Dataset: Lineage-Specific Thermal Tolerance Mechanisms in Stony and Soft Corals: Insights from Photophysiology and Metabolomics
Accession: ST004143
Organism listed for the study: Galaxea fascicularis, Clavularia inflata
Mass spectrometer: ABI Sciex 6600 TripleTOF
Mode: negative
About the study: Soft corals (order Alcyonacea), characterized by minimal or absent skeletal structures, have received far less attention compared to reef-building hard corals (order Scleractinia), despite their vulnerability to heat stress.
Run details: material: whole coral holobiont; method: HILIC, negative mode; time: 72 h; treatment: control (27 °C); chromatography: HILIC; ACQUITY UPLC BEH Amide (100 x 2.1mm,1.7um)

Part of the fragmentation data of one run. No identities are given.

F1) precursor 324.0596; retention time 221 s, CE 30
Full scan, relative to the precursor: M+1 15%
big peaks, 50-100%: [139.0277, 220.0528, 264.0372]

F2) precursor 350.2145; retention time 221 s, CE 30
big peaks, 50-100%: [61.9921]

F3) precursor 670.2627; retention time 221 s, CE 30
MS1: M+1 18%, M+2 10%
big peaks, 50-100%: [670.2656]
mid-size peaks, 15-50%: [295.9783]
small peaks, 0-15%: [610.2479]

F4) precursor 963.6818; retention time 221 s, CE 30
big peaks, 50-100%: [963.6981]
mid-size peaks, 15-50%: [963.6540, 963.7357]

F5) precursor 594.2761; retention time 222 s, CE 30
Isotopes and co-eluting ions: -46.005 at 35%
big peaks, 50-100%: [59.0109, 152.9954, 192.9957, 507.2562]

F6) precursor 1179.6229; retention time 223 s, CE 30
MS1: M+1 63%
big peaks, 50-100%: [1119.6068]
small peaks, 0-15%: [541.1673, 643.2960, 817.4006, 843.4058]

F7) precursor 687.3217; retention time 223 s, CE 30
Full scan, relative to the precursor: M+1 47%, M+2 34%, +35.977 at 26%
big peaks, 50-100%: [415.1299, 603.2793, 647.3066, 647.3212, 647.3488]
mid-size peaks, 15-50%: [415.1619]
small peaks, 0-15%: [289.1758]

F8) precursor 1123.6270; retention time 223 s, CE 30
big peaks, 50-100%: [1123.6333]
small peaks, 0-15%: [795.4135]

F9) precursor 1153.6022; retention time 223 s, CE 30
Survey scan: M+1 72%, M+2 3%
big peaks, 50-100%: [1093.5935]
small peaks, 0-15%: [817.3840, 837.3883, 1093.6436]

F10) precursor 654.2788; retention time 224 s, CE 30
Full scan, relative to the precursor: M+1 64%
big peaks, 50-100%: [485.2676, 594.2679]
mid-size peaks, 15-50%: [262.0036, 485.2252]

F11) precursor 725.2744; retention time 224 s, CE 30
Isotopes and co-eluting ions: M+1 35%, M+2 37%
big peaks, 50-100%: [643.2905, 725.2737]
small peaks, 0-15%: [415.0447, 643.2600, 643.2707, 643.3125, 665.2116, 665.2369]

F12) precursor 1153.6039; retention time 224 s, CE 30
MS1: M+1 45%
big peaks, 50-100%: [1093.5931]
mid-size peaks, 15-50%: [817.3793, 1093.5465]
small peaks, 0-15%: [541.1656]

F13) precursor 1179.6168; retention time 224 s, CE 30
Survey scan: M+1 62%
big peaks, 50-100%: [1119.6069]
small peaks, 0-15%: [559.1895, 843.3887, 861.4236, 863.4171]

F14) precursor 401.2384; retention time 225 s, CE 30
big peaks, 50-100%: [59.0157]
mid-size peaks, 15-50%: [61.9872, 341.0088]

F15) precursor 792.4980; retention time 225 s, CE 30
big peaks, 50-100%: [792.5071]
small peaks, 0-15%: [774.7620]

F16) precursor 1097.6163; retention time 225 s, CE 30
big peaks, 50-100%: [1097.6227]
small peaks, 0-15%: [61.9866, 541.1726, 792.4861, 795.3884, 819.4119, 976.9056]

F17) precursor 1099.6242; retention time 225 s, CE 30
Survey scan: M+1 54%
big peaks, 50-100%: [541.1694, 843.4097, 1097.6437]
small peaks, 0-15%: [164.9413]

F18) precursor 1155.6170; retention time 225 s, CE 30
big peaks, 50-100%: [1095.5983]
mid-size peaks, 15-50%: [1095.5559]
small peaks, 0-15%: [136.9927]

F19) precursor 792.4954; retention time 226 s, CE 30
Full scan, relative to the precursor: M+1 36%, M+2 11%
big peaks, 50-100%: [792.5018]
small peaks, 0-15%: [789.9717]

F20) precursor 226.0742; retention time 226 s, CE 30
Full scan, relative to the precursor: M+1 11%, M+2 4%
big peaks, 50-100%: [59.0151, 152.0387]
mid-size peaks, 15-50%: [79.9575]
small peaks, 0-15%: [106.9815]

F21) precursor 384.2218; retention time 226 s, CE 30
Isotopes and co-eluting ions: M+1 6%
big peaks, 50-100%: [217.0025]
mid-size peaks, 15-50%: [173.0112]
small peaks, 0-15%: [59.0154, 131.0799, 156.9820, 159.0165, 160.0192, 172.9630, 173.1068, 198.9925, 241.0121, 254.2269, 268.1749, 280.2049, 298.2194, 302.0240, 340.2383, 342.2089, 384.2274]

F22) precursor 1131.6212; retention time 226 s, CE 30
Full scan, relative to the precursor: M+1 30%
big peaks, 50-100%: [1071.6078]
small peaks, 0-15%: [795.4001, 1071.5396]

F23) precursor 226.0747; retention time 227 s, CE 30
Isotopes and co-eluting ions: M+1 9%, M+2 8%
big peaks, 50-100%: [59.0145, 152.0384]
mid-size peaks, 15-50%: [79.9572]
small peaks, 0-15%: [106.9790]

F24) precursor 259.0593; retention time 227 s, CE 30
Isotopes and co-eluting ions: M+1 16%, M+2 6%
big peaks, 50-100%: [61.9887]
mid-size peaks, 15-50%: [59.0148, 96.9572, 138.9699, 159.0148]
small peaks, 0-15%: [96.9656, 158.9617, 185.0513]

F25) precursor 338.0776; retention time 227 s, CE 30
big peaks, 50-100%: [80.9645, 136.9919, 248.9797]
mid-size peaks, 15-50%: [59.0147, 141.0063, 162.9576, 248.9627]
small peaks, 0-15%: [259.9624]

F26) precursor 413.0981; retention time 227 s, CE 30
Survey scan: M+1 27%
big peaks, 50-100%: [138.0640]
mid-size peaks, 15-50%: [59.0130]

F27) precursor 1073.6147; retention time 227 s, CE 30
big peaks, 50-100%: [1073.6208]
small peaks, 0-15%: [397.1372, 797.4186, 815.4077]

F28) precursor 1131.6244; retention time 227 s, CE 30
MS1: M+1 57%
big peaks, 50-100%: [1071.6160]
mid-size peaks, 15-50%: [1071.5635]
small peaks, 0-15%: [795.3763, 817.4186]

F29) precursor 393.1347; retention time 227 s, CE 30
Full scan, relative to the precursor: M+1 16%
big peaks, 50-100%: [152.0372]
mid-size peaks, 15-50%: [59.0147]

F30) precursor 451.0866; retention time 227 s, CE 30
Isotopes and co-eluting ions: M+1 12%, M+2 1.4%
big peaks, 50-100%: [359.0397]
mid-size peaks, 15-50%: [145.0116, 273.0346]
small peaks, 0-15%: [112.9935]

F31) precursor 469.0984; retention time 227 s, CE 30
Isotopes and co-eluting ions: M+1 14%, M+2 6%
big peaks, 50-100%: [145.0094, 263.0567, 451.0974]
mid-size peaks, 15-50%: [99.0074, 171.0070, 173.0066, 231.0330, 245.0400]
small peaks, 0-15%: [83.0146, 112.9915, 159.0135, 203.0408]

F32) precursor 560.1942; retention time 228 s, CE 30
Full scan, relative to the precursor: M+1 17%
big peaks, 50-100%: [152.0374, 226.0753]
small peaks, 0-15%: [59.0161]

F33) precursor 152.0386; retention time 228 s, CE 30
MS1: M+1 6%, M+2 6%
big peaks, 50-100%: [79.9571]

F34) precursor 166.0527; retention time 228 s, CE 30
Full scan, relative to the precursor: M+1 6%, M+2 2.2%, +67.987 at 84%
big peaks, 50-100%: [79.9572]

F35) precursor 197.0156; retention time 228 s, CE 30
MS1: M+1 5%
big peaks, 50-100%: [59.0142]
mid-size peaks, 15-50%: [57.9784, 119.0175]
small peaks, 0-15%: [76.9700]

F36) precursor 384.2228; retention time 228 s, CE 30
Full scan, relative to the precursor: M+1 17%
big peaks, 50-100%: [217.0027]
mid-size peaks, 15-50%: [59.0144, 173.0130]
small peaks, 0-15%: [131.0798, 156.9762, 156.9929, 217.0299, 254.2254, 268.1720, 384.2271]

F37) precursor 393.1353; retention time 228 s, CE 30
big peaks, 50-100%: [152.0386]
mid-size peaks, 15-50%: [59.0140]

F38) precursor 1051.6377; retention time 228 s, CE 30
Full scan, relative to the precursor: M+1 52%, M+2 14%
big peaks, 50-100%: [1051.6305]
small peaks, 0-15%: [541.1794, 559.1720, 769.3831, 797.3956, 797.4325, 813.3815]

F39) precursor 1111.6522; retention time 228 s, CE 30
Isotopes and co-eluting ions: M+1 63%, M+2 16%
big peaks, 50-100%: [1051.6460]
small peaks, 0-15%: [797.4036]

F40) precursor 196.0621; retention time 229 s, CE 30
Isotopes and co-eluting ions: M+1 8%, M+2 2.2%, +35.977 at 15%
big peaks, 50-100%: [63.9659, 80.9641, 80.9680]
mid-size peaks, 15-50%: [79.9575, 97.0274]

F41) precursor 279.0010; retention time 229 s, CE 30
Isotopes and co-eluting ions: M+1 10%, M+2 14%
big peaks, 50-100%: [61.9909, 136.9890]
mid-size peaks, 15-50%: [78.9827, 80.9668]

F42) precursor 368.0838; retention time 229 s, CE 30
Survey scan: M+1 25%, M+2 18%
big peaks, 50-100%: [201.0247]
mid-size peaks, 15-50%: [59.0144]
small peaks, 0-15%: [157.0345]

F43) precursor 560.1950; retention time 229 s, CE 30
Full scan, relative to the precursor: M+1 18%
big peaks, 50-100%: [152.0379, 226.0793]
small peaks, 0-15%: [59.0156]

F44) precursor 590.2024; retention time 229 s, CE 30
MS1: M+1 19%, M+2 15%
big peaks, 50-100%: [256.0858]
mid-size peaks, 15-50%: [182.0443, 226.0724]
small peaks, 0-15%: [59.0151, 152.0331, 152.0436, 182.0544, 256.0647]

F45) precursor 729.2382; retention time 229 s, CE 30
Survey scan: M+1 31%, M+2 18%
big peaks, 50-100%: [228.0515, 274.0428]
mid-size peaks, 15-50%: [166.0566, 184.0649, 226.0747, 581.1238]
small peaks, 0-15%: [152.0381, 227.0740, 247.0223]

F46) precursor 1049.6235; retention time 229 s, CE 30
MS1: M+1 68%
big peaks, 50-100%: [1049.6307]
mid-size peaks, 15-50%: [795.3922]
small peaks, 0-15%: [548.2886, 795.4214, 821.4081, 839.4293]

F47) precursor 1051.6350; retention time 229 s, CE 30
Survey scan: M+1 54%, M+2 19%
big peaks, 50-100%: [1051.6458]
small peaks, 0-15%: [541.1754, 541.1936, 559.1824, 795.3846, 795.4332, 797.4060, 813.4281, 815.4382, 823.4082]

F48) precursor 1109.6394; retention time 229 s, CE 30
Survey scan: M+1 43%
big peaks, 50-100%: [1049.6176]
mid-size peaks, 15-50%: [1049.6521]
small peaks, 0-15%: [795.4206, 1046.2463, 1049.6942, 1051.6307]

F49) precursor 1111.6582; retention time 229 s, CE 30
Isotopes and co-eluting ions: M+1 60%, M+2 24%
big peaks, 50-100%: [1051.6451]

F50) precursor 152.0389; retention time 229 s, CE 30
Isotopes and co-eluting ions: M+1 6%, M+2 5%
big peaks, 50-100%: [79.9579]
small peaks, 0-15%: [152.0392]

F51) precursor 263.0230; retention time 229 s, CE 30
big peaks, 50-100%: [95.9755]
mid-size peaks, 15-50%: [59.0119]

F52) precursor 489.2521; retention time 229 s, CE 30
big peaks, 50-100%: [415.2207, 489.2592]
mid-size peaks, 15-50%: [445.2195]
small peaks, 0-15%: [59.0135]

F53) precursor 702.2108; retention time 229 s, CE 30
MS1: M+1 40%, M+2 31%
big peaks, 50-100%: [201.0250]
small peaks, 0-15%: [461.2505]

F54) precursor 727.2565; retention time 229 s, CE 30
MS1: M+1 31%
big peaks, 50-100%: [226.0745]
mid-size peaks, 15-50%: [393.1450, 550.3212]
small peaks, 0-15%: [152.0413]

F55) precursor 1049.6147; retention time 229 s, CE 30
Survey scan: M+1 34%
big peaks, 50-100%: [1049.6285]
small peaks, 0-15%: [541.1763, 559.1508, 651.3657, 795.4013, 813.4101, 821.3759]

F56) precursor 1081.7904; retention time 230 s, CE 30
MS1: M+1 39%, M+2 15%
big peaks, 50-100%: [1049.6407]

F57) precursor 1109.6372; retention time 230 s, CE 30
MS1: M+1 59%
big peaks, 50-100%: [1049.6161]
small peaks, 0-15%: [795.3909, 797.4245, 1049.5648, 1049.6876, 1081.8221]

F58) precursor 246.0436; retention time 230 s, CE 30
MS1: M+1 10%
big peaks, 50-100%: [122.0651]

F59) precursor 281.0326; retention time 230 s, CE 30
big peaks, 50-100%: [139.0359]
mid-size peaks, 15-50%: [74.9879, 118.9824]

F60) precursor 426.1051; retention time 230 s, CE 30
big peaks, 50-100%: [168.0705]
mid-size peaks, 15-50%: [168.0630, 202.0245]
small peaks, 0-15%: [138.0490, 234.0436, 241.0161]
